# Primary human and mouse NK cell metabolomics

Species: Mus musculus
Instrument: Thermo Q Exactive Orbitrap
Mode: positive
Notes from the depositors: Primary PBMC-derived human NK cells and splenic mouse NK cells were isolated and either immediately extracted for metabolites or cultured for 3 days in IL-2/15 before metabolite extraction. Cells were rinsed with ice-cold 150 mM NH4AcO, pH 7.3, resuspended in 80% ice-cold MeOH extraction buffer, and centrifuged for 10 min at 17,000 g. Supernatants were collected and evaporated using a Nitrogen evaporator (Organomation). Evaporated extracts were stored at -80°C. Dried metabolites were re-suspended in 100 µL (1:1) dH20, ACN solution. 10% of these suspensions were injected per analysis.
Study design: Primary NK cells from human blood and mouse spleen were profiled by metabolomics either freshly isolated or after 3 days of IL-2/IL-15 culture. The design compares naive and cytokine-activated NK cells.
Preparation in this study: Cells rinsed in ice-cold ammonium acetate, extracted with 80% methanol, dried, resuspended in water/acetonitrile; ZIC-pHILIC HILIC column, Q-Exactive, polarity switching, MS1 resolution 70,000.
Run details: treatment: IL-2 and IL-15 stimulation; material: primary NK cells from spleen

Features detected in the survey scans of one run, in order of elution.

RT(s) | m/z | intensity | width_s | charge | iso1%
1226 | 145.097 | 2.7e3 | 50 | - | -
1226 | 209.129 | 2.5e3 | 43 | - | -
1226 | 264.144 | 2.1e3 | 29 | - | -
1226 | 118.089 | 2.1e3 | 31 | - | -
1228 | 97.992 | 7.1e3 | 812 | - | -
1228 | 248.149 | 4.3e3 | 233 | - | -
1228 | 170.081 | 3.2e3 | 59 | - | -
1228 | 201.148 | 3.1e3 | 26 | - | -
1228 | 168.044 | 3.0e3 | 45 | - | -
1228 | 318.227 | 3.0e3 | 33 | - | -
1228 | 300.180 | 2.9e3 | 38 | - | -
1228 | 135.080 | 2.8e3 | 115 | - | -
1228 | 220.154 | 2.7e3 | 131 | - | -
1228 | 157.134 | 2.4e3 | 22 | - | -
1228 | 229.180 | 2.2e3 | 67 | - | -
1228 | 154.990 | 2.1e3 | 19 | - | -
1230 | 102.013 | 8.8e3 | 188 | - | -
1230 | 336.201 | 5.2e3 | 271 | - | -
1230 | 271.190 | 3.6e3 | 508 | - | -
1230 | 373.945 | 3.4e3 | 64 | - | -
1230 | 157.097 | 3.1e3 | 64 | - | -
1230 | 266.196 | 2.9e3 | 24 | - | -
1230 | 255.206 | 2.3e3 | 32 | - | -
1233 | 258.133 | 4.9e3 | 467 | - | -
1233 | 150.076 | 4.7e3 | 381 | - | -
1233 | 274.994 | 4.3e3 | 263 | - | -
1233 | 275.091 | 3.8e3 | 156 | - | -
1233 | 145.086 | 3.1e3 | 48 | - | -
1233 | 209.154 | 3.1e3 | 38 | - | -
1233 | 183.078 | 3.1e3 | 24 | - | -
1233 | 211.169 | 2.5e3 | 50 | - | -
1235 | 344.206 | 2.1e3 | 24 | - | -
1237 | 161.050 | 4.9e3 | 241 | - | -
1237 | 332.206 | 3.9e3 | 116 | - | -
1237 | 137.133 | 2.9e3 | 79 | - | -
1237 | 139.050 | 2.1e3 | 19 | - | -
1240 | 270.148 | 5.5e3 | 131 | - | -
1240 | 202.144 | 4.9e3 | 277 | - | -
1240 | 429.278 | 4.2e3 | 217 | - | -
1240 | 302.196 | 4.1e3 | 234 | - | -
1240 | 316.212 | 3.8e3 | 43 | - | -
1240 | 117.091 | 3.7e3 | 272 | - | -
1240 | 132.066 | 3.2e3 | 75 | - | -
1240 | 304.211 | 3.2e3 | 154 | - | -
1240 | 346.982 | 3.0e3 | 27 | - | -
1240 | 151.148 | 2.9e3 | 166 | - | -
1240 | 267.159 | 2.6e3 | 48 | - | -
1240 | 170.089 | 2.6e3 | 80 | - | -
1240 | 231.123 | 2.1e3 | 15 | - | -
1240 | 288.253 | 2.0e3 | 24 | - | -
1242 | 212.103 | 1.9e4 | 41 | - | -
1242 | 276.180 | 5.2e3 | 253 | - | -
1242 | 148.097 | 4.6e3 | 303 | - | -
1242 | 87.056 | 3.3e3 | 52 | - | -
1242 | 163.112 | 2.7e3 | 19 | - | -
1242 | 108.081 | 2.4e3 | 20 | - | -
1245 | 259.148 | 4.9e3 | 181 | - | -
1245 | 162.045 | 3.4e3 | 96 | - | -
1245 | 177.127 | 3.2e3 | 22 | - | -
1245 | 302.159 | 2.5e3 | 29 | - | -
1245 | 129.066 | 2.3e3 | 10 | - | -
1247 | 166.107 | 4.0e3 | 555 | - | -
1247 | 280.175 | 3.8e3 | 76 | - | -
1247 | 215.102 | 3.6e3 | 194 | - | -
1247 | 274.201 | 3.6e3 | 88 | - | -
1247 | 143.070 | 3.4e3 | 294 | - | -
1247 | 300.201 | 3.4e3 | 103 | - | -
1247 | 224.186 | 3.3e3 | 162 | - | -
1247 | 150.121 | 3.1e3 | 15 | - | -
1247 | 378.900 | 2.9e3 | 19 | - | -
1247 | 286.212 | 2.4e3 | 43 | - | -
1247 | 322.186 | 1.9e3 | 22 | - | -
1250 | 121.019 | 5.4e3 | 162 | - | -
1250 | 210.149 | 3.1e3 | 155 | - | -
1250 | 277.957 | 2.8e3 | 88 | - | -
1250 | 159.102 | 2.6e3 | 40 | - | -
1250 | 248.186 | 2.5e3 | 12 | - | -
1250 | 219.983 | 2.4e3 | 33 | - | -
1250 | 331.174 | 2.2e3 | 17 | - | -
1252 | 423.182 | 4.9e3 | 93 | - | -
1252 | 122.007 | 4.2e3 | 45 | - | -
1252 | 226.107 | 3.6e3 | 191 | - | -
1252 | 225.112 | 3.5e3 | 31 | - | -
1252 | 127.112 | 2.7e3 | 29 | - | -
1252 | 124.084 | 2.2e3 | 19 | - | -
1255 | 308.170 | 4.0e3 | 136 | - | -
1255 | 227.164 | 3.5e3 | 84 | - | -
1255 | 305.251 | 3.0e3 | 145 | - | -
1255 | 275.149 | 2.9e3 | 23 | - | -
1255 | 300.180 | 2.8e3 | 35 | - | -
1255 | 258.206 | 2.6e3 | 59 | - | -
1255 | 272.258 | 2.2e3 | 17 | - | -
1255 | 201.148 | 2.0e3 | 19 | - | -
1257 | 126.092 | 3.2e3 | 28 | - | -
1257 | 192.123 | 3.1e3 | 126 | - | -
1257 | 142.052 | 2.9e3 | 26 | - | -
1257 | 353.206 | 2.9e3 | 45 | - | -
1257 | 233.967 | 2.8e3 | 14 | - | -
1257 | 211.108 | 2.5e3 | 41 | - | -
1257 | 286.201 | 2.2e3 | 14 | - | -
1257 | 211.169 | 2.2e3 | 38 | - | -
1259 | 212.149 | 4.7e3 | 120 | - | -
1259 | 251.128 | 3.2e3 | 25 | - | -
1259 | 163.075 | 3.0e3 | 66 | - | -
1259 | 255.232 | 3.0e3 | 36 | - | -
1259 | 130.967 | 2.6e3 | 27 | - | -
1262 | 82.014 | 3.5e3 | 213 | - | -
1262 | 316.175 | 3.4e3 | 99 | - | -
1262 | 255.195 | 3.4e3 | 25 | - | -
1262 | 162.076 | 3.4e3 | 44 | - | -
1262 | 243.149 | 3.1e3 | 17 | - | -
1262 | 174.149 | 3.0e3 | 40 | - | -
1262 | 229.118 | 3.0e3 | 16 | - | -
1264 | 244.190 | 3.6e3 | 56 | - | -
1264 | 336.180 | 3.0e3 | 81 | - | -
1264 | 110.060 | 3.0e3 | 68 | - | -
1264 | 206.139 | 3.0e3 | 48 | - | -
1264 | 222.149 | 2.8e3 | 60 | - | -
1264 | 292.211 | 2.4e3 | 38 | - | -
1266 | 144.066 | 2.0e4 | 293 | - | -
1266 | 271.154 | 3.6e3 | 326 | - | -
1266 | 129.102 | 2.6e3 | 16 | - | -
1269 | 251.978 | 5.0e3 | 150 | - | -
1269 | 260.222 | 3.2e3 | 51 | - | -
1269 | 273.133 | 3.1e3 | 35 | - | -
1269 | 223.980 | 2.7e3 | 53 | - | -
1269 | 133.101 | 2.7e3 | 19 | - | -
1269 | 209.158 | 2.0e3 | 19 | - | -
1271 | 212.087 | 1.9e4 | 107 | - | -
1271 | 212.081 | 9.2e3 | 127 | - | -
1271 | 249.123 | 4.0e3 | 119 | - | -
1271 | 212.115 | 3.7e3 | 28 | - | -
1271 | 284.196 | 3.2e3 | 97 | - | -
1271 | 351.937 | 3.1e3 | 19 | - | -
1271 | 269.174 | 2.7e3 | 33 | - | -
1271 | 346.982 | 2.2e3 | 12 | - | -
1271 | 225.184 | 1.9e3 | 21 | - | -
1273 | 212.075 | 3.3e3 | 28 | - | -
1273 | 234.170 | 3.0e3 | 70 | - | -
1273 | 208.133 | 2.9e3 | 51 | - | -
1276 | 256.059 | 2.8e3 | 33 | - | -
1276 | 150.121 | 2.7e3 | 30 | - | -
1276 | 318.227 | 2.4e3 | 21 | - | -
1276 | 145.086 | 2.4e3 | 32 | - | -
1276 | 170.089 | 2.4e3 | 21 | - | -
1278 | 245.138 | 3.9e3 | 671 | - | -
1278 | 286.165 | 3.3e3 | 129 | - | -
1278 | 264.180 | 3.3e3 | 39 | - | -
1278 | 124.044 | 3.3e3 | 105 | - | -
1278 | 169.159 | 2.4e3 | 28 | - | -
1278 | 165.127 | 2.4e3 | 23 | - | -
1278 | 272.258 | 2.4e3 | 64 | - | -
1280 | 214.107 | 3.8e3 | 23 | - | -
1280 | 336.147 | 3.5e3 | 116 | - | -
1280 | 151.123 | 3.0e3 | 17 | - | -
1283 | 213.095 | 1.5e4 | 62 | - | -
1283 | 209.154 | 3.7e3 | 44 | - | -
1283 | 123.092 | 3.2e3 | 35 | - | -
1283 | 125.107 | 2.9e3 | 52 | - | -
1285 | 125.038 | 9.6e3 | 400 | - | -
1285 | 162.071 | 6.4e3 | 242 | - | -
1285 | 212.112 | 4.8e3 | 121 | - | -
1285 | 229.107 | 3.2e3 | 121 | - | -
1285 | 157.097 | 3.1e3 | 42 | - | -
1285 | 238.180 | 3.0e3 | 62 | - | -
1285 | 376.232 | 2.6e3 | 31 | - | -
1285 | 284.149 | 2.4e3 | 28 | - | -
1287 | 173.017 | 1.0e4 | 222 | - | -
1287 | 239.149 | 3.2e3 | 164 | - | -
1287 | 331.174 | 2.8e3 | 81 | - | -
1287 | 167.082 | 2.6e3 | 21 | - | -
1287 | 158.096 | 2.2e3 | 37 | - | -
1287 | 143.118 | 2.2e3 | 35 | - | -
1287 | 131.118 | 2.1e3 | 35 | - | -
1290 | 144.043 | 6.9e3 | 239 | - | -
1290 | 190.107 | 5.0e3 | 273 | - | -
1290 | 326.196 | 2.9e3 | 65 | - | -
1290 | 171.186 | 2.8e3 | 51 | - | -
1290 | 348.238 | 2.8e3 | 21 | - | -
1290 | 452.321 | 2.5e3 | 116 | - | -
1292 | 120.024 | 8.5e3 | 193 | - | -
1292 | 168.044 | 3.0e3 | 98 | - | -
1292 | 99.081 | 2.6e3 | 30 | - | -
1292 | 185.092 | 2.4e3 | 76 | - | -
1294 | 229.118 | 2.9e3 | 21 | - | -
1294 | 686.201 | 2.5e3 | 19 | - | -
1294 | 121.101 | 2.5e3 | 44 | - | -
1294 | 129.102 | 2.1e3 | 14 | - | -
1297 | 176.092 | 3.1e3 | 135 | - | -
1297 | 269.138 | 2.6e3 | 23 | - | -
1297 | 177.091 | 2.4e3 | 18 | - | -
1297 | 88.040 | 1.9e3 | 31 | - | -
1299 | 109.102 | 2.9e3 | 47 | - | -
1299 | 238.143 | 2.8e3 | 73 | - | -
1299 | 157.029 | 2.4e3 | 35 | - | -
1299 | 126.092 | 2.0e3 | 28 | - | -
1301 | 162.058 | 2.5e3 | 42 | - | -
1304 | 102.055 | 7.5e3 | 305 | - | -
1304 | 685.203 | 3.5e3 | 89 | - | -
1304 | 87.056 | 2.1e3 | 51 | - | -
1306 | 184.097 | 3.2e3 | 28 | - | -
1306 | 131.070 | 2.5e3 | 16 | - | -
1306 | 264.144 | 2.5e3 | 44 | - | -
1306 | 142.006 | 1.9e3 | 12 | - | -
1306 | 237.185 | 1.8e3 | 20 | - | -
1308 | 147.102 | 3.2e3 | 55 | - | -
1308 | 255.232 | 3.1e3 | 23 | - | -
1308 | 213.185 | 2.9e3 | 51 | - | -
1308 | 165.127 | 2.7e3 | 86 | - | -
1308 | 231.159 | 2.3e3 | 34 | - | -
1308 | 274.201 | 2.0e3 | 29 | - | -
1310 | 96.024 | 4.4e3 | 123 | - | -
1310 | 256.059 | 3.4e3 | 23 | - | -
1310 | 165.071 | 3.2e3 | 44 | - | -
1310 | 203.128 | 2.7e3 | 54 | - | -
1310 | 152.047 | 2.3e3 | 14 | - | -
1312 | 267.159 | 2.8e3 | 26 | - | -
1312 | 188.025 | 1.9e3 | 26 | - | -
1312 | 261.160 | 1.8e3 | 30 | - | -
1315 | 159.102 | 2.7e3 | 95 | - | -
1317 | 213.095 | 1.2e4 | 63 | - | -
1317 | 145.019 | 9.5e3 | 244 | - | -
1317 | 155.990 | 4.0e3 | 208 | - | -
1317 | 217.180 | 2.9e3 | 43 | - | -
1317 | 149.096 | 2.9e3 | 59 | - | -
1317 | 283.154 | 2.2e3 | 46 | - | -
1317 | 462.146 | 2.1e3 | 39 | - | -
1317 | 214.107 | 2.0e3 | 15 | - | -
1317 | 183.078 | 1.9e3 | 12 | - | -
1317 | 243.134 | 1.9e3 | 22 | - | -
1320 | 133.101 | 2.4e3 | 42 | - | -
1322 | 685.202 | 2.6e3 | 48 | - | -
1322 | 162.076 | 2.6e3 | 17 | - | -
1322 | 225.112 | 2.6e3 | 54 | - | -
1322 | 176.128 | 2.5e3 | 73 | - | -
1322 | 136.022 | 2.0e3 | 77 | - | -
1322 | 275.149 | 1.9e3 | 25 | - | -
1325 | 198.001 | 1.5e4 | 298 | - | -
1325 | 86.061 | 4.1e3 | 251 | - | -
1325 | 191.027 | 2.9e3 | 105 | - | -
1325 | 161.092 | 2.7e3 | 15 | - | -
1325 | 174.149 | 2.7e3 | 88 | - | -
1325 | 170.081 | 2.6e3 | 50 | - | -
1325 | 316.175 | 2.6e3 | 15 | - | -
1325 | 255.232 | 2.2e3 | 18 | - | -
1325 | 331.002 | 2.1e3 | 30 | - | -
1325 | 304.211 | 2.1e3 | 18 | - | -
1325 | 288.144 | 2.1e3 | 60 | - | -
1325 | 250.128 | 2.0e3 | 46 | - | -
1325 | 130.967 | 1.8e3 | 24 | - | -
1327 | 210.149 | 3.0e3 | 26 | - | -
1327 | 132.066 | 2.8e3 | 76 | - | -
1327 | 243.159 | 2.3e3 | 39 | - | -
1327 | 218.175 | 2.1e3 | 17 | - | -
1327 | 378.900 | 2.0e3 | 77 | - | -
1330 | 216.048 | 4.6e3 | 200 | - | -
1330 | 353.206 | 2.5e3 | 60 | - | -
1330 | 269.175 | 2.5e3 | 42 | - | -
1330 | 274.237 | 2.2e3 | 15 | - | -
1330 | 134.096 | 1.9e3 | 36 | - | -
1330 | 153.102 | 1.9e3 | 46 | - | -
1332 | 253.143 | 3.0e3 | 60 | - | -
1332 | 170.089 | 2.6e3 | 55 | - | -
1332 | 326.196 | 2.2e3 | 20 | - | -
1332 | 223.980 | 1.9e3 | 20 | - | -
1335 | 82.053 | 2.7e3 | 46 | - | -
1335 | 190.090 | 2.1e3 | 12 | - | -
1335 | 145.069 | 1.7e3 | 27 | - | -
1337 | 243.149 | 2.6e3 | 32 | - | -
1337 | 161.096 | 2.4e3 | 81 | - | -
1337 | 269.004 | 2.2e3 | 70 | - | -
1337 | 240.159 | 2.1e3 | 27 | - | -
1337 | 222.149 | 2.1e3 | 41 | - | -
1337 | 133.086 | 2.0e3 | 50 | - | -
1337 | 211.169 | 1.7e3 | 15 | - | -
1340 | 250.994 | 5.0e3 | 201 | - | -
1340 | 206.139 | 2.9e3 | 95 | - | -
1340 | 120.043 | 2.7e3 | 95 | - | -
1340 | 196.097 | 2.6e3 | 26 | - | -
1342 | 166.046 | 1.7e4 | 393 | 1 | 15
1342 | 182.024 | 7.4e3 | 383 | - | -
1342 | 176.092 | 3.0e3 | 50 | - | -
1342 | 244.118 | 3.0e3 | 51 | - | -
1342 | 219.983 | 2.6e3 | 79 | - | -
1342 | 88.040 | 2.0e3 | 24 | - | -
1342 | 269.138 | 2.0e3 | 20 | - | -
1342 | 316.175 | 1.9e3 | 10 | - | -
1342 | 177.091 | 1.8e3 | 44 | - | -
1345 | 139.029 | 4.0e3 | 93 | - | -
1345 | 203.128 | 2.8e3 | 38 | - | -
1345 | 89.071 | 2.4e3 | 55 | - | -
1345 | 150.121 | 2.2e3 | 77 | - | -
1347 | 145.133 | 2.0e3 | 14 | - | -
1347 | 274.201 | 1.8e3 | 17 | - | -
1347 | 149.096 | 1.5e3 | 21 | - | -
1350 | 229.180 | 2.2e3 | 43 | - | -
1350 | 162.076 | 1.9e3 | 46 | - | -
1350 | 134.118 | 1.7e3 | 14 | - | -
1350 | 209.158 | 1.5e3 | 19 | - | -
1352 | 140.067 | 2.1e3 | 33 | - | -
1354 | 247.983 | 2.3e3 | 38 | - | -
1354 | 226.107 | 1.9e3 | 40 | - | -
1354 | 135.117 | 1.7e3 | 14 | - | -
1356 | 174.001 | 9.6e3 | 215 | - | -
1356 | 145.097 | 2.1e3 | 19 | - | -
1356 | 151.075 | 2.0e3 | 48 | - | -
1356 | 184.097 | 1.8e3 | 26 | - | -
1356 | 186.196 | 1.8e3 | 27 | - | -
1356 | 170.081 | 1.8e3 | 36 | - | -
1356 | 131.118 | 1.7e3 | 28 | - | -
1356 | 211.144 | 1.7e3 | 16 | - | -
1359 | 143.048 | 2.9e3 | 116 | - | -
1359 | 118.006 | 1.9e3 | 33 | - | -
1359 | 164.025 | 1.8e3 | 26 | - | -
1359 | 139.982 | 1.7e3 | 24 | - | -
1359 | 344.034 | 1.7e3 | 28 | - | -
1361 | 138.071 | 7.8e3 | 155 | - | -
1361 | 199.980 | 4.8e3 | 232 | - | -
1361 | 80.050 | 3.4e3 | 117 | - | -
1361 | 351.937 | 2.6e3 | 88 | - | -
1361 | 180.003 | 2.4e3 | 65 | - | -
1361 | 256.983 | 1.8e3 | 26 | - | -
1361 | 137.984 | 1.7e3 | 31 | - | -
1361 | 147.113 | 1.7e3 | 19 | - | -
1361 | 613.182 | 1.6e3 | 31 | - | -
1361 | 165.071 | 1.6e3 | 24 | - | -
1363 | 95.040 | 1.5e4 | 207 | - | -
1363 | 122.007 | 3.8e3 | 102 | - | -
1363 | 297.960 | 2.8e3 | 22 | - | -
1363 | 161.081 | 2.5e3 | 84 | - | -
1363 | 157.028 | 2.4e3 | 55 | - | -
1363 | 154.990 | 2.3e3 | 53 | - | -
1363 | 195.983 | 2.0e3 | 38 | - | -
1363 | 188.025 | 1.6e3 | 26 | - | -
1363 | 374.903 | 1.6e3 | 36 | - | -
1363 | 212.115 | 1.6e3 | 26 | - | -
1366 | 346.981 | 3.7e3 | 95 | - | -
1366 | 373.945 | 3.5e3 | 84 | - | -
1366 | 391.955 | 2.7e3 | 79 | - | -
1366 | 108.081 | 2.0e3 | 17 | - | -
1366 | 462.146 | 2.0e3 | 28 | - | -
1366 | 236.113 | 1.7e3 | 19 | - | -
1366 | 223.980 | 1.6e3 | 24 | - | -
1368 | 163.029 | 6.5e3 | 200 | - | -
1371 | 538.163 | 3.3e3 | 14 | - | -
1371 | 231.159 | 2.6e3 | 17 | - | -
1371 | 300.201 | 1.7e3 | 31 | - | -
1371 | 452.881 | 1.6e3 | 17 | - | -
1376 | 141.051 | 1.8e4 | 384 | 1 | 14
1378 | 153.074 | 2.2e3 | 26 | - | -
1378 | 147.102 | 2.1e3 | 28 | - | -
1378 | 271.226 | 1.9e3 | 19 | - | -
1378 | 331.173 | 1.3e3 | 17 | - | -
1380 | 545.998 | 2.0e3 | 14 | - | -
1383 | 275.091 | 3.6e3 | 79 | - | -
1387 | 144.066 | 1.9e4 | 42 | - | -
1390 | 300.264 | 2.0e4 | 9 | - | -
1390 | 255.159 | 1.9e4 | 19 | - | -
1390 | 378.212 | 1.9e4 | 14 | - | -
1390 | 244.202 | 1.7e4 | 16 | - | -
1390 | 290.196 | 1.6e4 | 20 | - | -
1390 | 151.148 | 1.6e4 | 18 | - | -
1390 | 253.180 | 1.6e4 | 16 | - | -
1390 | 184.133 | 1.6e4 | 30 | - | -
1390 | 258.243 | 1.5e4 | 16 | - | -
1390 | 258.206 | 1.4e4 | 16 | - | -
1390 | 165.127 | 1.3e4 | 14 | - | -
1390 | 111.081 | 1.3e4 | 20 | - | -
1390 | 241.180 | 1.3e4 | 18 | - | -
1390 | 230.211 | 1.2e4 | 11 | - | -
1390 | 241.216 | 1.2e4 | 16 | - | -
1390 | 255.196 | 1.2e4 | 16 | - | -
1390 | 222.149 | 1.2e4 | 20 | - | -
1390 | 215.128 | 1.1e4 | 20 | - | -
1390 | 267.232 | 1.1e4 | 14 | - | -
1390 | 316.211 | 1.1e4 | 16 | - | -
1390 | 295.190 | 1.1e4 | 20 | - | -
1390 | 332.206 | 1.0e4 | 14 | - | -
1390 | 191.179 | 1.0e4 | 16 | - | -
1390 | 177.127 | 9.9e3 | 25 | - | -
1390 | 272.185 | 9.6e3 | 20 | - | -
1390 | 271.154 | 9.6e3 | 23 | - | -
1390 | 346.222 | 9.2e3 | 14 | - | -
1390 | 223.133 | 8.9e3 | 18 | - | -
1390 | 370.233 | 8.8e3 | 27 | - | -
1390 | 330.227 | 8.6e3 | 16 | - | -
1390 | 165.021 | 8.4e3 | 25 | - | -
1390 | 308.185 | 8.1e3 | 11 | - | -
1390 | 318.191 | 8.0e3 | 14 | - | -
1390 | 270.206 | 7.3e3 | 12 | - | -
1390 | 324.216 | 7.2e3 | 18 | - | -
1390 | 161.096 | 6.7e3 | 16 | - | -
1390 | 89.060 | 6.2e3 | 285 | - | -
1390 | 232.154 | 6.1e3 | 11 | - | -
1392 | 185.154 | 2.0e4 | 16 | - | -
1392 | 237.148 | 2.0e4 | 18 | - | -
1392 | 140.107 | 1.9e4 | 25 | - | -
1392 | 206.154 | 1.9e4 | 16 | - | -
1392 | 216.159 | 1.9e4 | 18 | - | -
1392 | 211.133 | 1.9e4 | 16 | - | -
